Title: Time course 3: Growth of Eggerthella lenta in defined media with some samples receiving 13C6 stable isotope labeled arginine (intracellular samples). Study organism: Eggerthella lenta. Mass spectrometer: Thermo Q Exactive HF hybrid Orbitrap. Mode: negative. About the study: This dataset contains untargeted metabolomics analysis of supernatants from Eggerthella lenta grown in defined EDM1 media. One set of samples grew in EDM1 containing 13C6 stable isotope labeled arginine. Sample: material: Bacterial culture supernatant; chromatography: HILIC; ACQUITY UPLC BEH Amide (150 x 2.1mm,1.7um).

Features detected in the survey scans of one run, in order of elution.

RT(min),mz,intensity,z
4.89,241.9661,1.2e4,-
4.89,179.1246,1.2e4,-
4.89,246.9294,7.8e3,-
4.90,124.9840,4.4e4,-
4.92,388.8419,3.2e4,-
4.92,91.0003,2.0e4,-
4.92,190.9208,1.6e4,-
4.92,138.9876,1.5e4,-
4.92,100.9050,1.4e4,-
4.92,132.8961,1.1e4,-
4.92,161.0569,9.8e3,-
4.92,191.8624,9.6e3,-
4.92,201.9061,9.2e3,-
4.92,90.9983,8.8e3,-
4.92,246.8646,8.4e3,-
4.92,493.8200,8.2e3,-
4.92,395.8018,7.6e3,-
4.93,110.0248,8.0e3,-
4.94,476.7383,7.4e3,-
4.95,499.7803,1.1e4,-
4.97,340.8549,1.7e4,-
4.97,100.9050,1.6e4,-
4.97,393.8030,1.3e4,-
4.97,366.7838,1.0e4,-
4.97,202.9399,9.7e3,-
4.97,240.8711,9.3e3,-
4.97,169.8876,9.3e3,-
4.97,481.7928,7.6e3,-
4.97,224.9023,7.2e3,-
4.98,153.9000,7.3e4,-
4.98,98.9069,4.2e4,-
4.98,190.8813,3.1e4,-
4.98,187.9099,2.5e4,-
4.98,146.9065,2.3e4,-
4.98,404.8468,1.8e4,-
4.98,162.9400,1.1e4,-
4.98,112.0404,1.0e4,-
4.98,195.8110,9.5e3,-
4.98,380.8092,9.4e3,-
4.98,118.9269,9.2e3,-
4.98,256.9553,8.7e3,-
4.98,235.8602,8.1e3,-
4.98,316.8747,7.0e3,-
4.99,113.0083,2.3e4,-
4.99,212.1334,2.2e4,-
4.99,387.8429,1.8e4,-
4.99,146.9998,8.2e3,-
5.00,385.8452,2.0e4,-
5.00,334.8639,2.0e4,-
5.00,425.8139,1.2e4,-
5.00,387.2867,1.2e4,-
5.00,474.7612,9.1e3,-
5.00,251.0596,9.0e3,-
5.00,101.9410,9.0e3,-
5.00,189.9363,8.3e3,-
5.00,305.8610,7.0e3,-
5.00,169.0620,6.9e3,-
5.02,218.8817,9.9e3,-
5.02,117.0750,8.2e3,-
5.02,316.9096,8.1e3,-
5.03,235.9333,9.9e3,-
5.03,232.7640,9.5e3,-
5.04,240.8555,1.9e4,-
5.04,186.1137,1.2e4,-
5.04,241.8286,1.1e4,-
5.04,406.8470,9.2e3,-
5.04,417.8548,8.3e3,-
5.05,190.8885,2.0e4,-
5.05,187.8710,1.9e4,-
5.05,214.8923,1.7e4,-
5.05,157.8721,1.6e4,-
5.05,214.8896,1.4e4,-
5.05,119.0250,9.1e3,-
5.05,213.0876,9.0e3,-
5.05,165.0013,8.3e3,-
5.07,186.0773,7.9e3,-
5.08,216.9358,8.4e3,-
5.08,409.8246,8.4e3,-
5.08,321.8724,8.2e3,-
5.09,90.9872,4.7e4,-
5.10,140.9861,6.4e4,-
5.10,124.9840,4.8e4,-
5.10,195.8946,2.0e4,-
5.10,91.0000,1.6e4,-
5.10,358.8468,1.4e4,-
5.10,316.8015,1.2e4,-
5.10,142.9818,1.0e4,-
5.10,357.8806,9.4e3,-
5.10,201.9064,8.1e3,-
5.10,181.8999,7.9e3,-
5.10,155.0463,7.9e3,-
5.10,162.8004,7.8e3,-
5.10,83.0252,7.4e3,-
5.12,123.9020,4.6e4,-
5.12,128.9596,3.8e4,-
5.12,275.8799,3.7e4,-
5.12,343.8204,1.9e4,-
5.12,231.8714,1.5e4,-
5.12,190.9385,1.3e4,-
5.12,116.0123,1.0e4,-
5.12,95.0252,1.0e4,-
5.12,215.0100,9.5e3,-
5.12,127.0149,8.7e3,-
5.12,325.8335,8.5e3,-
5.12,177.9032,8.1e3,-
5.12,342.8363,7.6e3,-
5.13,187.8148,3.2e4,-
5.13,141.0306,3.0e4,-
5.13,190.8787,2.7e4,-
5.13,212.0182,2.5e4,-
5.13,155.8971,2.4e4,-
5.13,146.9067,2.1e4,-
5.13,189.8092,2.0e4,-
5.13,136.8944,1.2e4,-
5.13,110.0247,9.3e3,-
5.13,168.9810,8.8e3,-
5.13,257.9197,8.7e3,-
5.13,161.0568,8.6e3,-
5.14,100.9050,1.2e4,-
5.14,132.8397,9.7e3,-
5.14,159.8787,8.4e3,-
5.15,326.8302,3.4e4,-
5.15,294.1796,7.8e3,-
5.15,94.9171,6.8e3,-
5.16,187.9075,3.0e4,-
5.16,117.0432,1.1e4,-
5.16,268.8660,7.2e3,-
5.16,368.7810,7.2e3,-
5.18,192.9109,2.9e4,-
5.18,146.9711,2.3e4,-
5.18,198.8902,1.5e4,-
5.18,189.0882,1.0e4,-
5.18,206.1552,8.1e3,-
5.18,481.7936,7.5e3,-
5.19,148.0438,2.8e4,-
5.19,328.8283,1.3e4,-
5.20,179.9028,1.6e4,-
5.20,302.8990,7.2e3,-
5.22,184.9151,7.8e3,-
5.23,190.9247,3.1e4,-
5.23,185.9495,1.6e4,-
5.23,227.8946,1.2e4,-
5.23,316.8746,1.0e4,-
5.23,110.9339,8.5e3,-
5.23,417.8548,7.7e3,-
5.24,143.0543,1.5e4,-
5.24,100.9049,1.1e4,-
5.24,407.8270,1.1e4,-
5.25,124.9840,8.1e4,-
5.25,91.0193,5.4e4,-
5.25,189.9073,1.9e4,-
5.25,189.8543,1.8e4,-
5.25,125.8991,1.3e4,-
5.25,191.8625,1.2e4,-
5.25,146.9985,1.2e4,-
5.25,174.9263,7.8e3,-
5.25,319.8274,7.6e3,-
5.25,157.0983,7.2e3,-
5.26,148.0438,3.0e4,-
5.26,161.0456,2.3e4,-
5.26,210.0596,9.3e3,-
5.26,136.0404,9.0e3,-
5.28,184.8899,1.1e4,-
5.28,179.1247,8.3e3,-
5.28,134.9145,6.8e3,-
5.29,187.9105,2.1e4,-
5.29,190.9792,1.8e4,-
5.29,147.0001,1.0e4,-
5.30,189.8101,1.9e4,-
5.30,136.8946,1.1e4,-
5.30,202.9398,1.0e4,-
5.30,210.8674,9.2e3,-
5.30,356.8296,8.7e3,-
5.30,203.9369,8.4e3,-
5.30,165.0191,8.1e3,-
5.30,409.8243,7.3e3,-
5.30,216.8186,7.0e3,-
5.30,114.9899,6.9e3,-
5.31,190.8814,2.1e4,-
5.31,214.8231,2.0e4,-
5.31,112.9635,1.9e4,-
5.31,116.9959,1.3e4,-
5.31,366.7839,1.2e4,-
5.31,186.8882,7.6e3,-
5.31,235.9331,7.5e3,-
5.33,170.0459,1.1e4,-
5.33,318.7984,7.9e3,-
5.34,146.9720,1.7e4,-
5.35,323.9009,7.9e3,-
5.37,61.9798,3.4e4,-
5.37,113.0087,1.8e4,-
5.37,112.0517,1.1e4,-
5.37,352.8815,1.0e4,-
5.37,165.8367,7.8e3,-
5.37,209.8819,7.0e3,-
5.38,330.8073,3.0e4,-
5.38,482.7901,2.0e4,-
5.38,207.0512,1.8e4,-
5.38,271.9216,1.7e4,-
5.38,347.7974,9.3e3,-
5.38,400.7923,7.6e3,-
5.38,294.1796,7.4e3,-
5.39,143.0350,1.2e4,-
5.39,499.7795,9.7e3,-
5.39,476.7379,9.5e3,-
5.39,321.8725,8.7e3,-
5.40,212.0634,1.7e4,-
5.40,214.9362,1.6e4,-
5.40,128.0615,1.1e4,-
5.40,368.7813,9.6e3,-
5.40,169.0619,9.5e3,-
5.40,82.9720,9.2e3,-
5.40,256.8935,8.2e3,-
5.40,132.0302,8.0e3,-
5.40,103.9766,7.3e3,-
5.40,158.0779,7.0e3,-
5.41,140.9861,5.6e4,-
5.41,91.0192,5.0e4,-
5.41,90.9872,4.5e4,-
5.41,61.9970,4.1e4,-
5.41,203.1038,3.3e4,-
5.41,188.9417,9.3e3,-
5.41,124.0404,8.3e3,-
5.43,91.0004,2.0e4,-
5.43,250.8844,1.1e4,-
5.43,122.0247,9.4e3,-
5.43,114.9899,8.5e3,-
5.44,214.8249,1.4e4,-
5.45,190.8791,2.0e4,-
5.45,406.8287,9.9e3,-
5.45,186.1137,9.6e3,-
5.45,185.0933,9.0e3,-
5.45,242.1764,8.4e3,-
5.45,316.9093,8.1e3,-
5.45,113.0244,7.6e3,-
5.45,92.0255,7.5e3,-
5.45,488.7668,7.1e3,-
5.47,187.8159,2.4e4,-
5.47,272.8832,7.5e3,-
5.48,200.0930,8.1e3,-
5.49,148.0438,3.1e4,-
5.49,172.9580,7.2e3,-
5.50,91.0192,4.6e4,-
5.50,151.0261,4.2e4,-
5.50,384.8463,2.1e4,-
5.50,91.0069,2.0e4,-
5.50,91.0302,9.8e3,-
5.50,191.8626,8.0e3,-
5.50,231.9249,8.0e3,-
5.50,287.7986,7.8e3,-
5.50,235.9088,7.7e3,-
5.50,375.8163,7.7e3,-
5.50,112.0234,7.7e3,-
5.50,126.0561,7.5e3,-
5.50,130.9574,6.9e3,-
5.53,175.9208,1.3e4,-
5.53,160.8791,1.1e4,-
5.53,407.8269,8.9e3,-
5.53,342.8358,8.6e3,-
5.53,380.8096,8.1e3,-
5.54,127.0149,7.2e3,-
5.55,159.0663,7.6e3,-
5.57,248.0801,1.4e4,-
5.57,212.1291,1.3e4,-
5.58,214.8681,1.1e4,-
5.59,236.9009,1.8e4,-
5.59,128.0085,1.2e4,-
5.59,476.7380,1.2e4,-
5.59,158.0459,9.8e3,-
5.59,240.8710,9.4e3,-
5.59,118.9269,8.8e3,-
5.59,95.0252,8.2e3,-
5.59,254.9187,7.8e3,-
5.59,119.0245,7.2e3,-
5.59,544.7256,7.1e3,-
5.61,88.0041,2.6e4,-
5.61,212.0210,1.8e4,-
5.61,189.9083,1.5e4,-
5.61,189.8124,1.5e4,-
5.61,146.9999,1.5e4,-
5.61,190.8823,1.5e4,-
5.61,214.9399,1.3e4,-
5.61,162.8786,9.9e3,-
5.61,162.8024,9.5e3,-
5.61,116.0131,8.4e3,-
5.61,229.9730,7.8e3,-
5.61,390.8705,7.7e3,-
5.61,132.8970,7.6e3,-
5.61,82.9720,7.1e3,-
5.61,130.0591,7.0e3,-
5.62,84.0091,3.5e4,-
5.62,113.0087,1.7e4,-
5.62,212.0869,1.3e4,-
5.62,117.0435,1.1e4,-
5.62,190.9389,1.1e4,-
5.62,128.0629,1.0e4,-
5.62,116.0591,9.8e3,-
5.62,251.0596,8.8e3,-
5.62,84.9907,8.1e3,-
5.62,216.8709,7.8e3,-
5.62,155.0463,7.8e3,-
5.62,237.9305,7.0e3,-
5.63,142.8967,7.9e3,-
5.64,91.0094,7.5e3,-
5.66,146.9706,1.8e4,-
5.66,143.0350,7.8e3,-
5.67,175.9813,5.1e4,-
5.67,118.0299,1.0e4,-
5.67,185.0933,8.8e3,-
5.67,134.8364,8.5e3,-
5.68,112.9641,2.0e4,-
5.68,146.9071,1.2e4,-
5.68,147.9630,1.1e4,-
5.68,157.0983,7.7e3,-
5.69,165.8918,2.5e4,-
5.69,323.9009,8.7e3,-
5.69,213.9168,8.1e3,-
5.69,201.9062,7.3e3,-
5.71,114.0561,2.0e4,-
5.71,214.8215,1.7e4,-
5.71,167.8890,1.6e4,-
5.71,160.8043,1.4e4,-
5.71,162.9399,1.2e4,-
5.71,186.1137,7.4e3,-
5.71,129.9364,7.3e3,-
5.71,146.0823,7.3e3,-
5.72,91.0003,2.2e4,-
5.72,187.8511,1.9e4,-
5.73,191.9285,2.1e4,-
5.73,171.0663,1.1e4,-
5.73,136.0404,8.3e3,-
5.73,125.0357,8.1e3,-
5.73,92.9292,7.1e3,-
5.74,364.8726,1.8e4,-
5.74,209.8820,9.9e3,-
5.74,160.8813,9.4e3,-
5.76,91.0201,5.1e4,-
5.76,187.9097,2.5e4,-
5.76,212.1327,2.2e4,-
5.76,100.9049,1.2e4,-
5.76,116.0580,9.6e3,-
5.78,200.0929,7.0e3,-
5.80,231.9249,7.5e3,-
5.82,140.9862,7.4e4,-
5.82,100.9050,1.2e4,-
5.82,211.8790,8.1e3,-
5.83,110.0248,9.2e3,-
5.83,211.9149,6.8e3,-
5.84,375.8159,8.2e3,-
5.84,164.8320,8.1e3,-
5.86,84.9908,8.6e3,-
5.86,150.0019,8.0e3,-
5.86,186.0773,7.2e3,-
5.87,61.9971,4.9e4,-
5.87,187.8574,3.6e4,-
5.87,101.9809,2.6e4,-
5.87,212.1307,2.2e4,-
5.87,189.8541,1.6e4,-
5.87,146.9979,1.5e4,-
5.87,189.0882,1.0e4,-
5.87,311.1690,9.9e3,-
5.87,377.8134,9.4e3,-
5.87,398.1238,6.8e3,-
5.88,146.9722,1.6e4,-
5.88,233.1045,1.5e4,-
5.88,103.9766,7.7e3,-
5.88,237.8713,7.5e3,-
5.88,424.7976,7.4e3,-
5.88,544.7260,7.3e3,-
5.88,299.0176,7.0e3,-
5.90,61.9797,4.5e4,-
5.90,187.8159,2.7e4,-
5.90,119.0170,2.0e4,-
5.90,189.8124,1.6e4,-
5.90,343.8938,1.4e4,-
5.90,254.1108,7.9e3,-
5.90,114.9899,7.4e3,-
5.91,190.8820,1.4e4,-
5.91,162.8026,1.2e4,-
5.91,214.8245,1.0e4,-
5.91,128.0095,8.6e3,-
5.91,188.8878,7.7e3,-
5.92,168.9866,1.1e4,-
5.93,212.0204,2.1e4,-
5.93,215.0100,9.4e3,-
5.95,119.0252,7.2e3,-
5.96,340.8359,4.9e4,-
5.96,148.0438,3.7e4,-
5.96,264.9475,3.0e4,-
5.96,132.8958,1.1e4,-
5.96,283.0826,1.1e4,-
5.96,354.8436,8.4e3,-
5.96,232.7641,7.6e3,-
5.97,100.0405,1.0e4,-
5.97,112.9904,8.6e3,-
5.97,113.0244,7.6e3,-
5.97,235.9086,6.9e3,-
5.98,90.9874,5.6e4,-
5.98,212.0178,2.2e4,-
5.98,191.9285,1.7e4,-
